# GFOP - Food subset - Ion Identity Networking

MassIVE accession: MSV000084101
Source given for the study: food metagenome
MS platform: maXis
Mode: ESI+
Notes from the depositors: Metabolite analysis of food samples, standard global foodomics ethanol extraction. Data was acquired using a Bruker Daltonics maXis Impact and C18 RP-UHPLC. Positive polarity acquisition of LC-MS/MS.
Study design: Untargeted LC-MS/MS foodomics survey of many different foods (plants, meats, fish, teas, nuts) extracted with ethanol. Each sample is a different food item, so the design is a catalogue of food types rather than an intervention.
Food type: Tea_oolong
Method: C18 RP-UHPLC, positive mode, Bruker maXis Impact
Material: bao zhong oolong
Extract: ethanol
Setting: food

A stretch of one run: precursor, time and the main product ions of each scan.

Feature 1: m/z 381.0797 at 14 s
strong (>30%): 203.0524 381.0791
medium (5-30%): 97.0303 127.0378 143.0166 155.0248 157.0032 161.0289 170.0296 173.0313 173.9732 191.0395 200.0440 219.0216 249.0455 252.0050 275.0606
weak (<5%): 164.0361 177.0033 201.0154 203.0134 294.0138

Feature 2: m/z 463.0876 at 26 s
strong (>30%): 139.0400 177.0189
medium (5-30%): 140.0450 153.0192 164.0427 178.0197 191.0365 217.0427 219.0272 261.0431 315.0530 333.0593 355.0423 371.0799 417.0808
weak (<5%): 179.0323 227.0312 237.0291 325.0421 358.0680

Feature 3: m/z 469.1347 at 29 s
strong (>30%): 139.0390
medium (5-30%): 120.0799 140.0426 163.0383 166.0849 181.0498
weak (<5%): 85.0288 121.0888 151.0413 153.0182 169.0516 195.0639 223.0601 229.0526 307.0775

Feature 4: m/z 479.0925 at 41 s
strong (>30%): 139.0389
medium (5-30%): 140.0422 163.0381 165.0191 169.0479 179.0310 181.0531 205.0467 206.9954 243.0182 261.0303 267.0467 313.0546 345.0288 363.0367 381.0456
weak (<5%): 225.0027 233.0457 237.0055 297.0603 393.0457 427.0659

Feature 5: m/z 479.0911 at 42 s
strong (>30%): 139.0395
medium (5-30%): 140.0422 163.0380 179.0367 181.0719 225.0080 233.0400 243.0199 249.0450 261.0348 267.0504 313.0524 345.0341 363.0408 364.0462
weak (<5%): 206.9948 221.0415 226.0089 241.0053 289.0678 307.0779 381.0434

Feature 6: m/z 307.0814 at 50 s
strong (>30%): 139.0384
medium (5-30%): 135.0434 140.0420 151.0395 163.0403 177.0547 181.0515 195.0661
weak (<5%): 121.0281 133.0264 159.0451 169.0526 205.0464 223.0591

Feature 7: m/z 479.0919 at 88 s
strong (>30%): 139.0392
medium (5-30%): 140.0425 163.0416 181.0493 225.0076 243.0182 261.0288 345.0273 363.0379 364.0407 381.0503
weak (<5%): 198.9902 206.9964 221.0128 239.0210 255.0131 257.0333 289.0677 319.0122 319.0489 335.0613 375.0401

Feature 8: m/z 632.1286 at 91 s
strong (>30%): 139.0389 307.0809 329.0629
medium (5-30%): 140.0420 151.0390 169.0499 181.0490 289.0706 308.0848 326.0573 335.0583 363.0379
weak (<5%): 163.0392 290.0744 330.0644 344.0654 345.0272 381.0487 393.0505 513.0709 531.0785

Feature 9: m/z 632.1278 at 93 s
strong (>30%): 139.0389 307.0811 329.0632
medium (5-30%): 140.0419 151.0391 169.0506 181.0490 289.0708 308.0836 326.0556 330.0663 335.0591 363.0398
weak (<5%): 163.0399 344.0655 345.0259 347.0708 375.0399 381.0489 393.0459 513.0695 531.0809

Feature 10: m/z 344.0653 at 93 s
strong (>30%): 139.0392
medium (5-30%): 140.0437 180.9830 198.9926 206.9938 213.0073 225.0050 243.0175 261.0267
weak (<5%): 134.9741 152.9841 176.9853 178.9974 181.0475 182.9979 194.9933 197.0144 221.0130 237.0099 239.0313 257.0345

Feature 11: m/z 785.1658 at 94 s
strong (>30%): 139.0391 307.0814 326.0508 335.0597 513.0715 531.0761
medium (5-30%): 169.0479 181.0479 263.0369 289.0699 336.0612 344.0657 345.0265 363.0388 375.0349 381.0501 393.0524 477.0969 479.0958 483.0594 525.0682 651.1056

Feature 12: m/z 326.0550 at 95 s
strong (>30%): 139.0389
medium (5-30%): 111.0427 140.0433 160.9906 164.9868 179.0025 197.0136 198.9913 206.9928 213.0053 213.0410 225.0085 237.0151 243.0166
weak (<5%): 176.9827 261.0286

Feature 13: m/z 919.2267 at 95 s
strong (>30%): 139.0386 307.0810
medium (5-30%): 151.0383 169.0502 181.0497 289.0704 308.0854
weak (<5%): 140.0420 309.0853 617.1244

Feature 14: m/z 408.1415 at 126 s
strong (>30%): 217.0695 232.0719 241.0763
medium (5-30%): 144.0365 166.0454 175.0501 194.0785 195.0572 195.0854 204.0620 210.0776 214.0567 223.0663 235.0793 269.0571 287.0663 320.1066
weak (<5%): 140.0691 149.0817 153.0431 196.0466 233.0712

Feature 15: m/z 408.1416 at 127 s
strong (>30%): 217.0697 232.0718 241.0772
medium (5-30%): 144.0365 153.0422 166.0462 175.0504 194.0804 195.0584 195.0873 201.0721 204.0625 210.0765 214.0604 223.0671 235.0805 251.0460 269.0555 287.0663 320.1062
weak (<5%): 149.0828 218.0725

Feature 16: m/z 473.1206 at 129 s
strong (>30%): 84.9606 279.0399 297.0513 315.0600
medium (5-30%): 102.9710 195.0875 280.0447 298.0505 316.0606
weak (<5%): 251.0407 269.0597 283.0613 287.0667 301.0678 311.0673 329.0764

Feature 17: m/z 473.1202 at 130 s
strong (>30%): 84.9606 297.0511 315.0623
medium (5-30%): 195.0873 279.0391 280.0448 283.0610 287.0657 298.0534 301.0739 316.0652
weak (<5%): 232.0741 241.0744 269.0549 292.0812 295.0293

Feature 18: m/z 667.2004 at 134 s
strong (>30%): 279.0396 297.0502 315.0614
medium (5-30%): 84.9609 195.0875 298.0510 316.0649 473.1201 622.0322
weak (<5%): 280.0394 281.0381 317.0634 320.0681 320.1034 474.1216 491.1333

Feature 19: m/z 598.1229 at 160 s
strong (>30%): 123.0458 127.0379 139.0402 163.0413 311.0553 409.0918 449.0868
medium (5-30%): 167.0314 247.0623 257.0463 269.0423 271.0598 275.0536 279.0276 287.0528 289.0686 297.0333 313.0605 431.0724 450.0923 465.0569

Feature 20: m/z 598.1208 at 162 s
strong (>30%): 139.0394 205.0513 257.0460 287.0526 289.0740 311.0574 409.0885 431.0726 449.0844
medium (5-30%): 123.0452 127.0382 163.0390 247.0603 271.0579 275.0566 279.0262 301.0660 313.0697 375.0391 446.0743 450.0930 483.0625

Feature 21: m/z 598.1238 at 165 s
strong (>30%): 139.0402 247.0595 287.0532 311.0519 409.0905 431.0721 449.0850
medium (5-30%): 123.0457 127.0390 147.0437 163.0379 205.0496 257.0451 275.0552 289.0709 297.0379 303.0441 313.0703 357.0293 450.0850 465.0482 483.0540

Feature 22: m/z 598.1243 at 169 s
strong (>30%): 139.0401 247.0599 257.0447 279.0284 289.0705 449.0844
medium (5-30%): 127.0387 163.0391 217.0468 259.0564 271.0583 287.0544 291.0858 311.0509 313.0696 347.0360 370.0516 409.0908 410.0982 431.0752 450.0894 465.0507

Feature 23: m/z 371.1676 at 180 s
strong (>30%): 371.1674
medium (5-30%): 153.0170 308.9895
weak (<5%): 145.0286 290.9826

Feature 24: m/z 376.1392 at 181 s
strong (>30%): 191.0701 208.0973
medium (5-30%): 123.0411 139.0383 163.0418 163.0742 173.0575 179.0679 190.0850 192.0736 203.0685 209.0983 373.1819 374.1861
weak (<5%): 107.0480 179.0380 181.0500 359.1158 373.1407 376.1368

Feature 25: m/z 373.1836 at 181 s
strong (>30%): 191.0713 208.0970 371.1688 373.1824
medium (5-30%): 139.0368 163.0358 163.0765 190.0874 341.1025
weak (<5%): 153.0128 179.0712

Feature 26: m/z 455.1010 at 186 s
strong (>30%): 139.0387
medium (5-30%): 140.0420 151.0388 163.0392 165.0172 179.0343 181.0496 183.0299 209.0130 221.0436 227.0233 233.0448 245.0352 291.0843 329.0316 333.0592 347.0417 365.0551
weak (<5%): 123.0439 131.0496 191.0002 348.0457

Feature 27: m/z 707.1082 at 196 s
strong (>30%): 139.0391 289.0697
medium (5-30%): 140.0408 151.0399 153.0180 163.0397 205.0491 249.1081 290.0757 327.0175 345.0282 347.0064 363.0376 377.0237 381.0499 389.0188 497.0407 515.0519 547.0359 667.0620 685.0717
weak (<5%): 346.0294

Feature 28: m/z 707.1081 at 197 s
strong (>30%): 139.0396 289.0706
medium (5-30%): 151.0377 153.0161 163.0382 205.0507 249.1095 290.0750 327.0171 345.0270 363.0407 377.0190 381.0462 497.0392 515.0511 516.0566 533.0718 685.0731
weak (<5%): 140.0445 250.1109 365.0449 547.0425

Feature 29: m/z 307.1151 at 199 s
strong (>30%): 139.0383 153.0185 263.0081
medium (5-30%): 162.9688 163.0406 164.9853 201.0097 208.9772 225.0051 226.9874 244.9940 289.0695 307.1154

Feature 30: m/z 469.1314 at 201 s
strong (>30%): 469.1315
medium (5-30%): 139.0377 153.0171 163.0387 257.0427 317.0832 337.0919
weak (<5%): 149.0240 229.0627 275.0604 303.0514

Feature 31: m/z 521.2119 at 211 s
strong (>30%): 179.0699
medium (5-30%): 131.0490 137.0608 139.0388 147.0419 149.0590 151.0382 151.0738 158.0831 163.0374 163.0771 175.1090 180.0699 181.0458 347.1129
weak (<5%): 161.0580 164.0421 207.1009 473.1578

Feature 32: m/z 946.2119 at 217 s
strong (>30%): 139.0390
medium (5-30%): 140.0423 151.0391 167.0339 289.0707 473.1079
weak (<5%): 290.0740 307.0811 474.1117

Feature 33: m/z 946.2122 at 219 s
strong (>30%): 139.0390
medium (5-30%): 140.0425 151.0390 167.0343 289.0705 473.1082
weak (<5%): 163.0389 168.0372 290.0744 307.0810 474.1123

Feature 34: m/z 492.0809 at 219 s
strong (>30%): 139.0382 165.0545 317.1013
medium (5-30%): 123.0413 140.0410 151.0392 153.0189 153.0526 158.0810 163.0387 167.0344 175.1037 179.0697 248.1294 289.0690 290.0745 318.1020 345.0306 422.1905
weak (<5%): 231.0977 237.0058 363.0416

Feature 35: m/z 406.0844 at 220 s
strong (>30%): 303.0508
medium (5-30%): 143.0016 201.0070 219.0175 237.0294 304.0526 359.0074 377.0159 395.0293
weak (<5%): 110.9751 139.0409 163.0377 167.0712 177.0069 185.0145 192.0477 198.0185 261.0277 287.0405 305.0586 340.9956 365.0767

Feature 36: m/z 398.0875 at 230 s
strong (>30%): 287.0547
medium (5-30%): 201.0076 219.0172 237.0283 288.0601 343.0157 361.0201 379.0312
weak (<5%): 110.9766 131.0075 137.0595 143.0019 158.9951 177.0074 185.0140 190.0144 192.0463 202.0591 238.0323 289.0584 362.0290 380.0288

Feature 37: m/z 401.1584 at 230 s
strong (>30%): 287.0548 288.0583
medium (5-30%): 98.9755 127.0413 128.9837 145.0429 165.0616 183.0455 189.0096 201.0040 204.0848 219.0200 237.0276 289.0611 343.0120 344.0164 361.0212 379.0410 401.1552
weak (<5%): 97.0298 177.0494 203.0216

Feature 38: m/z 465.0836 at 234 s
strong (>30%): 139.0387 153.1275 303.0493
medium (5-30%): 81.0718 135.1152 151.0386 154.1294 163.0407 167.0364 289.0699 304.0549
weak (<5%): 85.0277 107.0869 133.0496 140.0426 145.0499 205.0536 343.0475 343.0783

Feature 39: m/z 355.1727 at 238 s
strong (>30%): 355.1740
medium (5-30%): 177.1646
weak (<5%): 86.0963 95.0864 107.0892 121.0997 203.0548

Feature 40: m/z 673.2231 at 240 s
strong (>30%): 139.0380 175.1072 179.0706
medium (5-30%): 140.0418 153.0182 158.0823 163.0389 180.0715 191.0714 192.0732 329.1004 347.1118 499.1282
weak (<5%): 129.1015 161.0620 176.1073 181.0453 205.0522 348.1169

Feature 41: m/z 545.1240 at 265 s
strong (>30%): 147.0440
medium (5-30%): 119.0487 139.0380 148.0477 153.0219 201.0085 219.0179 237.0285 273.0287 319.0750 347.0655 365.0757 491.1075
weak (<5%): 170.9966 177.0570 203.0206 223.0949 287.0413 291.0406 366.0799 367.2458 543.3253

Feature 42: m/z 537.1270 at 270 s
strong (>30%): 147.0440
medium (5-30%): 119.0489 131.0492 148.0469 201.0050 219.0175 237.0283 287.0493 329.0552 347.0640 361.0251 365.0733 383.0862 491.1097 492.1109
weak (<5%): 273.0281 279.0381 291.0389 319.0732 366.0769 394.1040 493.1140

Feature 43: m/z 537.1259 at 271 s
strong (>30%): 147.0438
medium (5-30%): 119.0513 148.0497 153.0201 219.0178 237.0278 255.0675 287.0488 291.0359 329.0527 347.0649 365.0747 491.1087 492.1074 509.1227
weak (<5%): 131.0493 279.0381 317.0551 319.0772 348.0668 366.0775 383.0844

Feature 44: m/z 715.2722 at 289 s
strong (>30%): 139.0399 175.1074 221.1169
medium (5-30%): 131.0487 140.0388 151.0385 153.0184 158.0810 163.0373 165.0561 167.0710 222.1193 233.1165 301.0719 319.0777 371.1502 541.1653
weak (<5%): 164.0386 233.0841

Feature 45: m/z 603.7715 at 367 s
strong (>30%): 527.0922
medium (5-30%): 83.0496 137.1314 158.9985 185.1328 199.1466 209.1348 219.0176 237.1630 261.0300 279.0422 287.0059 293.0161 301.0229 305.0129 319.0354 335.0345 377.0442 383.0455 395.0482 528.0964 545.1099

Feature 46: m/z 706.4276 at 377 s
strong (>30%): 184.0729
medium (5-30%): 185.0737 437.1948 688.4223 689.4257
weak (<5%): 419.3206 425.3470 426.3412

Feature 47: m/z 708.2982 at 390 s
strong (>30%): 184.0735 185.0762
medium (5-30%): 131.0490 139.0372 673.1528 705.4206 706.4243

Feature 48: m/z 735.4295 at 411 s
strong (>30%): 735.4297
medium (5-30%): 184.0752 441.2143 535.2887
weak (<5%): 131.0473 147.1222 165.1238 281.1738 442.2116 515.3422 536.2953 732.4573 733.4260

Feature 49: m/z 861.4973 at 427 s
strong (>30%): 861.4990
medium (5-30%): 184.0723 335.2592 858.4689 859.4859
weak (<5%): 185.0747 289.1846 349.2106 519.3747 551.2844 857.4682 859.5573

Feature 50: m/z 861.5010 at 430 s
strong (>30%): 861.4971
medium (5-30%): 184.0723 551.2803 622.0290 858.4728 859.4843
weak (<5%): 242.2856 313.2741 335.2624 336.2661 505.4014 507.4104 601.4471 643.4583 857.4668

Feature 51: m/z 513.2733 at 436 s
strong (>30%): 339.2894
medium (5-30%): 173.0194 265.2511 340.2960 349.1736 365.1644 367.1800 383.1742 401.1831 511.3342
weak (<5%): 95.0862 98.9849 121.1023 155.0080 247.0574 301.1327 385.1844

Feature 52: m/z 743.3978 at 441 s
strong (>30%): 184.0733 483.3689 484.3730
medium (5-30%): 125.0952 171.1039 189.1126 227.1292 239.2376 313.2763 485.3762
weak (<5%): 85.1012 517.3846

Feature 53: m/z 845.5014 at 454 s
strong (>30%): 845.5034
medium (5-30%): 184.0746 843.4901
weak (<5%): 239.2358 263.2052 273.1864 275.2058 291.1932 313.2741 314.2722 333.2088 335.2562 349.2395 365.2353 535.2856 536.2910 551.2862 552.2892 585.4514 586.4496 603.4664 842.4611

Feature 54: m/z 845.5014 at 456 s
strong (>30%): 845.5029
medium (5-30%): 184.0743 313.2763 365.2339 843.4844
weak (<5%): 185.0768 255.1740 273.1839 275.1993 291.1945 314.2756 333.2079 336.2636 349.2355 535.2899 536.2983 551.2824 585.4489 587.4654 603.4642 842.4850 842.5370

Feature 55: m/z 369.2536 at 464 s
strong (>30%): 229.0975 271.1424
medium (5-30%): 136.0657 184.0764 186.0902 230.0996 272.1483 296.1675
weak (<5%): 228.1374 254.1200 297.1650 327.2095

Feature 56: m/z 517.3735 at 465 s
strong (>30%): 517.3727
medium (5-30%): 415.2831 497.3597 515.3757
weak (<5%): 263.1585 347.2191 413.3133 483.3417

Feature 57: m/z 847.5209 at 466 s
strong (>30%): 845.5023 847.5164
medium (5-30%): 184.0732 273.1855 313.2741 365.2317 519.2935 603.4598 843.4911 844.4917
weak (<5%): 253.1452 291.1930 314.2808 349.2012 366.2378 520.3044 551.2873 567.2813 569.2838 604.4677 845.3970

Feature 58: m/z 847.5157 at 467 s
strong (>30%): 845.5037 847.5189
medium (5-30%): 184.0740 273.1863 291.1961 313.2737 365.2321 519.2949 603.4611 843.4810 844.4909
weak (<5%): 274.1894 275.1999 314.2790 335.2589 347.2241 366.2320 367.2373 567.2814 569.2986 604.4680 605.4675

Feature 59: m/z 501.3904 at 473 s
strong (>30%): 501.3924
medium (5-30%): 499.3755
weak (<5%): 93.0682 367.1815

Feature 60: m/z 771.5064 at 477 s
strong (>30%): 609.4515 610.4547
medium (5-30%): 121.0990 184.0735 511.3994 512.4069 517.4013 518.4062 535.4116 591.4435 595.4759 611.4683 771.5046
weak (<5%): 127.0411 197.1358 313.2706 433.3246 527.3782 549.3705 591.4018 592.4193 735.3930
